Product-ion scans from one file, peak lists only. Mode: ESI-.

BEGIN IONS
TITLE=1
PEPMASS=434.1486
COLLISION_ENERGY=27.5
68.0241 21
126.9946 491
134.0714 389
160.0507 60
163.0378 568
164.0419 23
178.0614 219
210.0878 999
211.0910 49
434.1480 48
END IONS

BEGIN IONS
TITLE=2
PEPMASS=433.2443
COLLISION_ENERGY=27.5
59.0125 999
71.0125 725
73.0282 131
85.0282 252
89.0231 511
101.0232 474
113.0233 284
119.0339 241
161.0446 252
433.2452 467
END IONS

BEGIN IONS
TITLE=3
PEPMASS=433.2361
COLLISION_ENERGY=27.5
78.9578 693
96.9685 63
152.9950 999
171.0057 33
433.2358 98
END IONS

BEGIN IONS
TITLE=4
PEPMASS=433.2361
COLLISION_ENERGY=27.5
78.9578 546
96.9685 55
152.9950 999
171.0056 42
433.2364 50
END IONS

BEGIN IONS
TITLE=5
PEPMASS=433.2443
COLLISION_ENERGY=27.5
59.0125 999
71.0126 681
85.0282 157
89.0232 750
101.0232 382
113.0233 273
119.0339 359
143.0341 70
161.0446 93
179.0553 163
END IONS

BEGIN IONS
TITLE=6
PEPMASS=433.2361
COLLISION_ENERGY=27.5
78.9578 585
96.9685 65
152.9950 999
171.0057 40
433.2362 72
END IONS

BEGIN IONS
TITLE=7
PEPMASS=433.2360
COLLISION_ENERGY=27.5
78.9578 626
96.9684 60
152.9949 999
171.0056 37
433.2357 89
END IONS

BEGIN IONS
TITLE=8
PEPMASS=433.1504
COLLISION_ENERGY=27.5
59.0125 999
71.0126 707
78.9577 254
89.0232 895
101.0233 385
113.0235 328
119.0341 253
179.0551 231
223.0757 321
253.0872 223
END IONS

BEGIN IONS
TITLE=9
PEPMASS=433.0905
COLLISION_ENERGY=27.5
57.0332 171
59.0125 123
99.0439 144
101.0232 39
125.0234 101
126.9945 999
127.9978 29
END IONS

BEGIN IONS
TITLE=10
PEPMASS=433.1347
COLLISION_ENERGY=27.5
59.0125 97
72.9917 153
75.0076 146
93.0333 306
109.0286 132
133.0496 999
137.0234 873
151.0388 88
179.0343 133
253.0703 140
END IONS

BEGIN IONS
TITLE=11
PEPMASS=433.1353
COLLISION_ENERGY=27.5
59.0126 895
68.0219 166
72.9917 233
75.0075 233
89.0234 199
93.0332 287
101.0232 202
133.0499 790
137.0235 999
381.2728 166
END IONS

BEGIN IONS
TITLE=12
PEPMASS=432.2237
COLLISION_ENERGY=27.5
78.9578 812
96.9685 62
152.9950 999
153.9985 169
154.9997 26
171.0053 36
432.2238 94
END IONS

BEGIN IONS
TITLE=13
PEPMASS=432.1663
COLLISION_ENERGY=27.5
59.0125 999
71.0125 144
73.0282 138
89.0232 81
101.0232 133
113.0232 81
161.0447 68
179.0557 39
284.1142 46
326.1241 64
END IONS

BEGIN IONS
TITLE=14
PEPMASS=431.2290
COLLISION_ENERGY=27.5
59.0125 999
71.0126 105
89.0232 130
101.0233 74
119.0341 64
128.0344 135
227.0347 105
255.0298 142
284.0327 125
285.0402 218
END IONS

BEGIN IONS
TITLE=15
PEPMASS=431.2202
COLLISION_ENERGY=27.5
78.9578 637
96.9684 63
152.9949 999
171.0058 34
431.2205 70
END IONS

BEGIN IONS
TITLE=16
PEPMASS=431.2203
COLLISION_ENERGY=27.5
78.9577 629
96.9590 28
96.9683 57
152.9948 999
171.0056 40
431.2199 64
END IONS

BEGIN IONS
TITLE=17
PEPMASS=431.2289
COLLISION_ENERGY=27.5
59.0125 999
71.0126 101
85.0283 41
89.0232 33
101.0233 74
113.0232 42
152.9950 40
161.0447 57
265.0868 37
371.2075 143
END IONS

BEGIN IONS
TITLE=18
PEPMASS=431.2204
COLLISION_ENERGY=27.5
78.9578 598
96.9685 71
150.9791 22
152.9950 999
171.0055 36
431.2198 29
END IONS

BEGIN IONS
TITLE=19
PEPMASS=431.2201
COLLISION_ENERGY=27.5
78.9578 591
96.9684 72
152.9949 999
171.0055 33
431.2198 39
END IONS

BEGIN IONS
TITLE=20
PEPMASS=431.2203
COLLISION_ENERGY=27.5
78.9578 394
96.9684 49
152.9949 999
171.0055 40
431.2202 55
END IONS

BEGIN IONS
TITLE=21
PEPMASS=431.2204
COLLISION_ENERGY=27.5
78.9577 645
96.9684 68
152.9949 999
171.0055 29
431.2202 68
END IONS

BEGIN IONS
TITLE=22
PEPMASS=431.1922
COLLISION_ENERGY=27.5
59.0125 642
71.0125 283
89.0232 211
99.0439 205
101.0232 145
113.0232 98
207.1385 274
251.1286 999
252.1326 94
431.1912 429
END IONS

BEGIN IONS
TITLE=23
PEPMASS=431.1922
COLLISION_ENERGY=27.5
59.0125 679
71.0125 312
89.0232 297
99.0440 175
101.0233 137
113.0233 100
119.0339 112
207.1385 194
251.1287 999
431.1920 301
END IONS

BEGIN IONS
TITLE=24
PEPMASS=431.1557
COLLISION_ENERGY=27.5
59.0126 999
69.9178 166
71.0125 450
73.0282 351
89.0235 201
101.0232 556
103.0389 242
125.0233 158
163.0605 832
205.0712 205
END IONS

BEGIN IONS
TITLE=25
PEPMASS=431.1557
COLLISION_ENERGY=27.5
59.0125 999
71.0126 68
101.0233 55
137.0236 25
161.0446 41
179.0345 35
194.0579 60
209.0813 219
269.1030 32
431.1557 29
END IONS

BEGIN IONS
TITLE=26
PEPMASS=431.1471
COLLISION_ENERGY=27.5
59.0125 999
126.9946 288
END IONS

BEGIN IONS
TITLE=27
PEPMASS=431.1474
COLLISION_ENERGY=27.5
59.0125 999
126.9945 174
END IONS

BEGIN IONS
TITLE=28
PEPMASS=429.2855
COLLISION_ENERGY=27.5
59.0125 999
295.2274 95
END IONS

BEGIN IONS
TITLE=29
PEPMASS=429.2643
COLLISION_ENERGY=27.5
111.0439 49
151.0391 58
203.0704 30
207.0652 59
208.0730 53
221.0814 688
222.0879 144
233.0814 74
235.0972 98
429.2643 999
END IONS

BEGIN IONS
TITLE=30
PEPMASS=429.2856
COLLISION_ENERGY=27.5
59.0125 999
70.9337 62
78.9577 450
91.0390 22
96.9685 68
112.9431 25
152.9949 838
171.0055 54
233.0592 23
295.2283 109
END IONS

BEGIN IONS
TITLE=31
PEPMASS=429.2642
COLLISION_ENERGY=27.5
99.9244 50
115.9195 999
116.9195 71
116.9273 51
151.0391 88
207.0654 58
221.0813 834
222.0885 231
235.0971 52
429.2639 853
END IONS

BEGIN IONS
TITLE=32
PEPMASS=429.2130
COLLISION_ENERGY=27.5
59.0125 999
71.0126 180
73.0282 42
85.0283 65
89.0231 33
101.0233 84
113.0233 69
161.0448 122
201.1497 40
207.1383 45
END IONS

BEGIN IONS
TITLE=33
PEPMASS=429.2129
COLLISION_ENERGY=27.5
59.0125 999
71.0126 275
73.0282 162
83.0126 67
89.0231 123
101.0233 232
113.0235 109
232.1628 66
369.1918 85
387.2022 248
END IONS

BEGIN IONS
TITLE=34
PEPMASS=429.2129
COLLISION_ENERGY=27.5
59.0125 999
71.0125 203
85.0282 34
89.0232 246
101.0232 86
113.0232 72
119.0338 91
179.0551 42
223.1333 22
267.1243 20
END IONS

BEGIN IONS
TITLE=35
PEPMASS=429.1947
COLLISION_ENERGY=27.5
99.9246 59
100.9324 31
115.9196 999
116.9196 48
116.9274 62
172.9537 46
221.0816 42
429.1950 37
END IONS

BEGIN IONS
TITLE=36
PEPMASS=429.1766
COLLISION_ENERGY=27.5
59.0125 999
71.0125 241
89.0231 162
101.0232 107
107.0489 101
161.0963 91
187.1121 134
205.1228 100
223.1334 467
267.1237 445
END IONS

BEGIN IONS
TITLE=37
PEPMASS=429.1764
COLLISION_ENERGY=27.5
59.0125 999
71.0125 371
89.0232 430
101.0232 189
113.0233 155
119.0339 192
161.1327 144
205.1227 390
249.1130 396
429.1760 100
END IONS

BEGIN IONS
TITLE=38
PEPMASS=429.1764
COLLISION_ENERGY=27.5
59.0125 999
71.0125 489
89.0231 716
101.0232 302
113.0234 201
119.0339 356
161.1327 254
205.1227 640
249.1129 655
429.1752 114
END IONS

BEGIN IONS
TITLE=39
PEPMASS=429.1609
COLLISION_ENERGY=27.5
72.9918 83
75.0074 54
133.0496 999
134.0529 23
END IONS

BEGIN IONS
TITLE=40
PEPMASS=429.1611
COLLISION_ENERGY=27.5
59.0124 26
72.9918 92
75.0076 57
78.9578 35
87.0075 999
131.0451 27
133.0497 544
161.0235 37
323.0785 24
341.1106 27
END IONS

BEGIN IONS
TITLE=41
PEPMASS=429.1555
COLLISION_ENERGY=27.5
59.0125 999
71.0125 594
85.0282 105
89.0232 700
101.0232 310
113.0233 230
119.0339 284
179.0553 148
205.1228 96
249.0904 408
END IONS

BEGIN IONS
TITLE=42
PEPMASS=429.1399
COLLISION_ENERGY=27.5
57.0332 224
59.0125 999
71.0125 377
73.0282 226
89.0231 256
101.0232 331
113.0234 189
161.0446 249
179.0553 181
323.0982 140
END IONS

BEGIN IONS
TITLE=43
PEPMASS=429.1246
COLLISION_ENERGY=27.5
59.0125 27
70.0829 21
70.0870 44
87.0075 999
133.0494 65
179.0559 20
341.1089 43
END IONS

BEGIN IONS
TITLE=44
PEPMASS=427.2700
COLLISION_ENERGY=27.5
59.0125 999
91.0393 31
186.0560 24
293.2116 136
END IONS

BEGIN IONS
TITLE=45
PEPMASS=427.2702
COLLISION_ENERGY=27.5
59.0125 999
70.9332 37
96.9588 104
275.2011 25
293.2130 76
END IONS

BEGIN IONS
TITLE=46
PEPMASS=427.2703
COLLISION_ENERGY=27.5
59.0126 519
71.0126 340
72.9918 107
115.0027 158
121.0286 137
133.0132 99
195.1382 94
293.2124 83
311.2230 999
312.2258 104
END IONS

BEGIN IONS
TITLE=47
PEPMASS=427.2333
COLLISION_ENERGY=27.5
59.0125 688
71.0125 307
72.9919 94
96.9589 265
115.0024 171
121.0283 75
195.1384 73
293.2116 108
311.2227 999
312.2261 67
END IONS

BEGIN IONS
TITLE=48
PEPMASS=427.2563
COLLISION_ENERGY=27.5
84.0079 158
87.0552 175
129.1023 339
169.0974 526
182.1292 333
200.1399 470
224.1400 452
242.1507 999
385.2456 155
427.2558 827
END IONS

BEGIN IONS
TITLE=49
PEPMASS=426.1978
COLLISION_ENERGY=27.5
59.0123 30
71.0125 24
72.9919 84
75.0073 82
78.9578 24
89.0230 25
99.0074 26
130.0863 438
133.0496 999
134.0525 29
END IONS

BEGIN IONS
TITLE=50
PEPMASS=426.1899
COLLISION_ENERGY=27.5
78.9578 174
122.9841 33
125.0962 333
201.1126 194
211.1332 56
214.0482 34
224.0683 37
229.1441 999
230.1476 68
426.1902 243
END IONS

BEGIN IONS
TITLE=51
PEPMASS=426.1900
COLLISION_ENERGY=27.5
57.0332 54
78.9578 225
121.0285 70
140.0108 78
171.1018 44
196.0376 88
211.1337 98
229.1441 999
230.1474 56
426.1900 443
END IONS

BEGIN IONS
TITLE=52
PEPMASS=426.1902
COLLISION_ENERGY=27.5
78.9578 999
96.9684 82
152.9949 180
171.0055 183
328.0583 35
352.1538 26
426.1900 673
END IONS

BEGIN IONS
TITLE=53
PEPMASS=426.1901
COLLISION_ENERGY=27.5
78.9578 95
125.0962 182
127.1118 26
171.1020 31
201.1127 130
211.1336 82
214.0481 27
229.1441 999
230.1478 58
426.1901 211
END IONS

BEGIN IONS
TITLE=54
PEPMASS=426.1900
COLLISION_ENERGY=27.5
78.9578 175
125.0962 41
127.1117 46
140.0108 51
196.0374 87
211.1332 51
214.0480 33
229.1441 999
230.1473 59
426.1898 372
END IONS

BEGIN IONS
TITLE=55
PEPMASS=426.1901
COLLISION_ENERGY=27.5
59.0125 47
78.9577 86
127.1118 31
152.9946 29
171.1018 33
209.1176 32
211.1334 73
229.1441 999
230.1475 60
426.1898 207
END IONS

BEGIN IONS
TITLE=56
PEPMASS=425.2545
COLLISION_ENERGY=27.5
59.0125 999
78.9579 37
88.9868 108
152.9948 25
171.1031 24
291.1965 33
309.2069 41
335.2218 53
353.2123 24
379.2099 45
END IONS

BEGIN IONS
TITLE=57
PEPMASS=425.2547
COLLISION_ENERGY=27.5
59.0125 999
75.0076 25
78.9578 24
133.0498 36
291.1971 31
309.2063 36
353.1929 41
365.1424 21
END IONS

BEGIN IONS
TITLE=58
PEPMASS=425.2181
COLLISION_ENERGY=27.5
71.0126 438
72.9919 122
115.0027 125
223.1695 162
233.1546 92
251.1652 514
291.1962 93
309.2072 999
310.2108 79
407.2082 55
END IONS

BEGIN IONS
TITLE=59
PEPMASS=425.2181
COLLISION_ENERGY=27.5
71.0126 553
72.9918 155
115.0026 157
223.1700 130
233.1540 74
251.1652 492
291.1964 63
309.2071 999
310.2108 81
407.2069 67
END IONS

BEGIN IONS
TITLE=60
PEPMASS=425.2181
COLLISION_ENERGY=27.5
71.0126 971
72.9918 335
115.0025 317
171.1018 125
251.1651 135
291.1967 264
295.0863 133
309.2072 999
310.2104 87
407.2079 242
END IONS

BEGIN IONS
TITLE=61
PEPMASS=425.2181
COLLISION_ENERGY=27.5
71.0125 999
72.9918 299
115.0025 301
133.0133 94
171.1019 104
251.1653 113
291.1966 217
309.2070 719
407.2074 245
425.2182 156
END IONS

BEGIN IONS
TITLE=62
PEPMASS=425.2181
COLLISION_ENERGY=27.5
71.0125 999
72.9918 336
115.0026 290
133.0133 94
171.1020 85
251.1649 108
291.1967 221
309.2071 794
407.2074 248
425.2179 159
END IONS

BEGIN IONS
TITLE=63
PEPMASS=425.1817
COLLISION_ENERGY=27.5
59.0125 158
72.9918 126
75.0074 90
97.0646 49
133.0495 999
134.0529 26
205.1226 32
END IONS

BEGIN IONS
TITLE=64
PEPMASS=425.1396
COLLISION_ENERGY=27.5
73.0282 218
117.0183 785
147.0443 324
160.0521 237
161.0600 599
189.0550 973
325.2018 259
395.1287 999
407.1286 837
425.1397 817
END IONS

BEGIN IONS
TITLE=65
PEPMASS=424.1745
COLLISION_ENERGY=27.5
59.0125 68
78.9578 657
140.0111 211
152.9950 254
165.1277 281
183.1384 999
196.0376 162
227.1287 516
406.1625 91
424.1743 784
END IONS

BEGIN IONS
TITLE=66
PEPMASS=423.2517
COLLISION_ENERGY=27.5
78.9578 130
110.9842 90
167.0107 112
185.0215 25
255.2327 999
256.2361 83
423.2520 175
END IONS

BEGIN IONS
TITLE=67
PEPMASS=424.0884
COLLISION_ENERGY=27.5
72.9918 42
78.9577 45
83.0128 37
85.0282 144
111.0076 999
112.0110 30
129.0183 54
154.9976 140
173.0082 402
250.0727 33
END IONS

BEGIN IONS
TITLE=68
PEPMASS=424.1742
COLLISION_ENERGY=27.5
59.0126 129
71.0125 124
78.9578 598
140.0108 154
152.9948 159
165.1275 258
183.1383 999
196.0374 157
227.1284 664
424.1727 723
END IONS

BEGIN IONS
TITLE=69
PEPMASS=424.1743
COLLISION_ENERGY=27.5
78.9578 649
140.0107 185
152.9950 208
165.1276 253
183.1383 999
184.1418 62
196.0372 170
227.1283 483
406.1634 86
424.1741 705
END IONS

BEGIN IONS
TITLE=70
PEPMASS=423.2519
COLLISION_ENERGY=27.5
78.9578 122
110.9841 87
167.0106 113
185.0215 23
255.2328 999
256.2359 80
423.2521 153
END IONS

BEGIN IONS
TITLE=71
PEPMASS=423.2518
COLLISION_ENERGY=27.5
78.9578 144
110.9842 98
167.0106 102
185.0211 27
255.2328 999
256.2363 73
423.2518 133
END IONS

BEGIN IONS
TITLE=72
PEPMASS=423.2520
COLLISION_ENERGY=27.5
78.9578 98
110.9842 65
167.0107 87
185.0210 30
255.2328 999
256.2363 87
423.2524 95
END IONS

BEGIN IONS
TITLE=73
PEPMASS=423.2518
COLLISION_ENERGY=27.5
78.9578 73
110.9842 63
167.0106 60
185.0215 26
255.2327 999
256.2363 71
423.2517 86
END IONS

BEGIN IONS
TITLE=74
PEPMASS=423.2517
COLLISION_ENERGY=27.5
78.9578 103
110.9841 69
167.0107 90
185.0214 26
255.2327 999
256.2362 84
423.2517 132
END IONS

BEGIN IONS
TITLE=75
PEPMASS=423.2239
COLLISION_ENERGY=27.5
59.0125 751
71.0126 999
85.0283 390
89.0232 497
101.0233 810
113.0234 299
131.0341 289
161.0447 290
291.1816 908
423.2233 577
END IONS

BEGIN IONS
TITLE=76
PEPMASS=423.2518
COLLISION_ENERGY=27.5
78.9578 88
110.9841 59
167.0106 65
185.0211 22
255.2327 999
256.2361 77
423.2518 105
END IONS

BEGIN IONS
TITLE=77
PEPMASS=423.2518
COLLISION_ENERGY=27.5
78.9577 387
110.9841 206
167.0106 108
185.0213 30
255.2326 999
256.2360 91
423.2518 121
END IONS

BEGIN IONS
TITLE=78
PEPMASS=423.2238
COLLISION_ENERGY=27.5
59.0125 886
71.0125 999
85.0282 439
89.0232 475
101.0232 873
113.0233 323
131.0340 310
161.0447 280
291.1814 871
423.2236 579
END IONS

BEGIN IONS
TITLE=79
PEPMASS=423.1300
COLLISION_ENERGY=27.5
59.0125 225
78.9578 999
96.9591 24
96.9685 93
101.0231 30
119.0341 23
152.9950 25
243.0660 54
END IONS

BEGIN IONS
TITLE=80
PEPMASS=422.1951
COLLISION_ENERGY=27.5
78.9578 279
140.0112 60
152.9952 62
195.1384 53
196.0372 140
197.1535 37
207.1385 147
225.1492 999
226.1526 58
422.1956 342
END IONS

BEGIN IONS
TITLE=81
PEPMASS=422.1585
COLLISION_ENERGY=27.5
59.0125 89
78.9578 873
97.0283 83
140.0107 86
152.9949 408
181.1227 204
196.0375 168
207.1021 506
225.1128 999
422.1587 541
END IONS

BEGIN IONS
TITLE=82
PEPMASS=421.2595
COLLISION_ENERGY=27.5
83.0490 70
125.0962 89
171.1018 251
211.1334 57
233.1543 304
249.1495 139
385.2387 62
403.2488 595
404.2511 82
421.2595 999
END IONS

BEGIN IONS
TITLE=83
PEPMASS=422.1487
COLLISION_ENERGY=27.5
126.9945 999
127.9980 28
152.0820 29
165.0786 32
250.1558 690
251.1590 51
END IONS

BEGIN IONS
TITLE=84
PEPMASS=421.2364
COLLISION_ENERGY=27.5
59.0673 146
72.8991 161
87.0076 719
88.9871 312
121.0285 999
122.0317 356
385.1464 435
403.2497 329
END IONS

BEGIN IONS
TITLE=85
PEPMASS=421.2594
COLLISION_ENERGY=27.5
125.0961 152
211.1331 48
215.1434 49
233.1541 770
234.1581 72
251.1651 48
385.2381 64
403.2487 999
404.2515 132
421.2596 192
END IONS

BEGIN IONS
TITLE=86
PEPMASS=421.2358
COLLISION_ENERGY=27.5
78.9577 139
110.9841 123
167.0106 95
185.0212 107
253.2169 999
254.2204 90
339.1997 86
421.2358 143
END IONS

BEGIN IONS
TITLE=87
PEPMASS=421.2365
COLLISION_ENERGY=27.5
59.0125 55
78.9578 82
87.0075 92
88.9868 392
89.0231 74
121.0286 999
122.0320 418
152.9947 74
219.0999 54
331.1902 206
END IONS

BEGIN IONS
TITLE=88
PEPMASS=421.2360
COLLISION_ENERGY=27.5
59.0125 50
60.9918 138
71.0490 47
88.9868 999
89.0231 156
97.0284 85
121.0284 61
233.1155 339
313.1786 126
331.1876 69
END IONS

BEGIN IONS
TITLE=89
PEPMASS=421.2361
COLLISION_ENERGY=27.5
78.9577 374
110.9841 516
152.9947 32
167.0106 135
185.0212 999
253.2172 275
254.2205 24
421.2361 116
END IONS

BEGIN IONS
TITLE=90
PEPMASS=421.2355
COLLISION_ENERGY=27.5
78.9577 142
105.0179 20
110.9842 78
167.0105 98
185.0215 28
197.0273 32
253.2171 999
254.2199 81
339.2002 144
421.2354 117
END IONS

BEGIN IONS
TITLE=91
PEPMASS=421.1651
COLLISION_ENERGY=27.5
57.0333 58
70.0285 144
71.0489 179
87.0551 74
99.0440 102
130.0323 110
146.0813 974
217.1189 204
277.1227 999
278.1252 63
END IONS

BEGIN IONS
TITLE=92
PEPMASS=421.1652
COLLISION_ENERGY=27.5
57.0331 29
70.0285 103
71.0489 123
87.0553 46
99.0440 60
130.0324 36
146.0815 535
217.1193 113
277.1228 999
278.1262 59
END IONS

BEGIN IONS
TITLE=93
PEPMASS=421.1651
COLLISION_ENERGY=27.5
57.0332 76
59.0125 55
70.0285 119
71.0489 127
87.0551 67
99.0439 62
130.0319 88
146.0813 812
217.1193 167
277.1228 999
END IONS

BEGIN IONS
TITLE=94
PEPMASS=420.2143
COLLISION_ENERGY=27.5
78.9579 92
93.0446 323
152.9950 142
162.1280 153
164.1437 294
190.1230 397
208.1340 426
284.1770 682
302.1874 650
420.2143 999
END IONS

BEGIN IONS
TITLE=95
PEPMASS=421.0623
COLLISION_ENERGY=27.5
57.0332 99
59.0125 81
71.0126 84
85.0282 999
121.0287 77
129.0183 82
147.0290 100
167.0338 87
191.0191 409
209.0298 385
END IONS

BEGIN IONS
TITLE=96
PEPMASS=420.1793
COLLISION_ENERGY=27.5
59.0126 90
78.9578 308
140.0107 85
152.9951 75
195.1384 127
196.0374 143
205.1229 121
223.1337 999
224.1366 63
420.1797 272
END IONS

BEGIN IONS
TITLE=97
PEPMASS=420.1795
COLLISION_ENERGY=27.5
59.0126 29
78.9578 94
152.9950 36
179.1434 43
195.1385 102
205.1228 95
214.0480 48
223.1336 999
224.1371 64
420.1831 79
END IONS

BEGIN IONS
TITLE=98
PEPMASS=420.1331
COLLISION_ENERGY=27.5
68.0241 53
124.0757 51
126.9945 999
127.9978 34
152.0819 168
166.0977 81
196.0721 95
248.1401 645
249.1434 55
420.1326 47
END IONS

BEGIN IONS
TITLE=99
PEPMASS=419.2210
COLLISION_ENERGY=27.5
59.0124 999
73.0030 391
78.9576 984
96.9590 991
131.1569 397
152.9955 526
164.8999 362
END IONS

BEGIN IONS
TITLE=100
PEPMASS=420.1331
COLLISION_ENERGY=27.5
68.0241 32
110.0348 71
126.9945 999
127.0389 55
152.0820 121
163.0741 69
192.0771 515
196.0720 149
220.1451 134
248.1401 130
END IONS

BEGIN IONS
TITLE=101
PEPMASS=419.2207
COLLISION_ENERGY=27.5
59.0124 281
78.9578 999
96.9591 201
121.0280 173
125.0967 117
152.9951 678
209.1177 151
233.1538 226
251.1644 689
253.0869 266
END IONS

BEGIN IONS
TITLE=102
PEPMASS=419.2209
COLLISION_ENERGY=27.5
71.0487 306
78.9581 327
126.9947 999
192.0769 493
END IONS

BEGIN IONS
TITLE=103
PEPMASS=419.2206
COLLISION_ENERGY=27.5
59.0124 999
66.0872 219
68.0240 208
126.9937 440
275.9487 247
401.2332 641
END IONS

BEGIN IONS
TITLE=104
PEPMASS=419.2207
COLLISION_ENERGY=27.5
59.0125 896
78.9578 999
83.0382 664
87.0076 979
173.0138 619
175.0201 554
END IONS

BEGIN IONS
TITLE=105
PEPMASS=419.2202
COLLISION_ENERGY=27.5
68.0240 21
78.9578 124
110.9840 35
152.9949 131
167.0107 21
185.0215 33
251.2014 999
252.2047 81
419.2215 56
END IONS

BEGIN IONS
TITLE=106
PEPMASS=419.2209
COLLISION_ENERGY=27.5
59.0126 171
71.0490 132
78.9579 128
121.0284 75
137.0235 341
152.9947 90
251.1652 999
252.1682 79
270.0900 185
313.1083 296
END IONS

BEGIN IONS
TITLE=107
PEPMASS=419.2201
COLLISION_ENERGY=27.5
59.0124 470
78.9580 244
87.0076 999
96.9590 211
152.9953 220
201.8184 159
251.1659 934
252.1675 145
269.1623 143
399.0902 170
END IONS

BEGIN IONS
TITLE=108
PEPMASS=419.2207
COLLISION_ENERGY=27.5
78.9578 242
110.9843 47
152.9949 321
185.0213 39
251.2014 999
252.2049 85
419.2208 54
END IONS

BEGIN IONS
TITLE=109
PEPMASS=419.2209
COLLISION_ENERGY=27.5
78.9578 534
96.9684 55
152.9949 999
171.0054 33
419.2205 43
END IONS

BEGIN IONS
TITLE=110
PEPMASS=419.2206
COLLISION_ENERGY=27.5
59.0124 47
68.0241 67
88.9866 125
96.9586 26
126.9945 999
221.1651 151
329.1727 67
345.2076 31
359.1153 39
401.2314 27
END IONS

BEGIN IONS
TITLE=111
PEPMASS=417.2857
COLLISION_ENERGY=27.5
59.0125 260
71.0125 272
101.0231 114
207.1966 89
255.2327 999
269.2487 368
279.2306 150
281.2465 210
297.2435 142
309.2436 281
END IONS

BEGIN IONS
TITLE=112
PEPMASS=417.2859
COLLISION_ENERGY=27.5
59.0125 312
71.0126 238
75.0077 125
113.0232 122
139.0467 104
255.2324 999
256.2374 113
281.2908 108
297.2433 230
309.2427 286
END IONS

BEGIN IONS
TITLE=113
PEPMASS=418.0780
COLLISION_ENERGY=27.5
122.8931 88
125.8721 169
126.8801 458
157.8622 192
251.2015 817
269.0402 70
313.0304 332
349.0068 999
383.1088 63
418.0777 70
END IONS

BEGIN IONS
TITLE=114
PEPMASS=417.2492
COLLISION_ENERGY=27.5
59.0125 751
71.0125 999
73.0282 231
85.0282 386
89.0232 518
101.0232 655
113.0233 410
119.0339 247
161.0447 367
417.2494 224
END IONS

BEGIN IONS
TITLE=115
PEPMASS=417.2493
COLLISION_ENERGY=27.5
59.0125 624
71.0125 999
73.0282 227
85.0282 362
89.0232 361
101.0232 671
113.0233 398
119.0339 157
161.0446 512
417.2494 420
END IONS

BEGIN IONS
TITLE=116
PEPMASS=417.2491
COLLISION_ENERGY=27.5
59.0125 392
71.0125 999
73.0282 233
85.0282 391
89.0232 239
99.0076 118
101.0232 513
113.0233 356
161.0447 400
417.2510 228
END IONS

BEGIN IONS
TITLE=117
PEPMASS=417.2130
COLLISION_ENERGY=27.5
59.0125 999
END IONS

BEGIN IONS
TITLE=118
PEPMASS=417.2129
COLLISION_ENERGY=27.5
59.0125 999
END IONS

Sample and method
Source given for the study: Cucurbita moschata
Acquired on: Q Exactive
Project: Reference metabolome of Cucurbita moschata, several tissues, redundant spectra removed
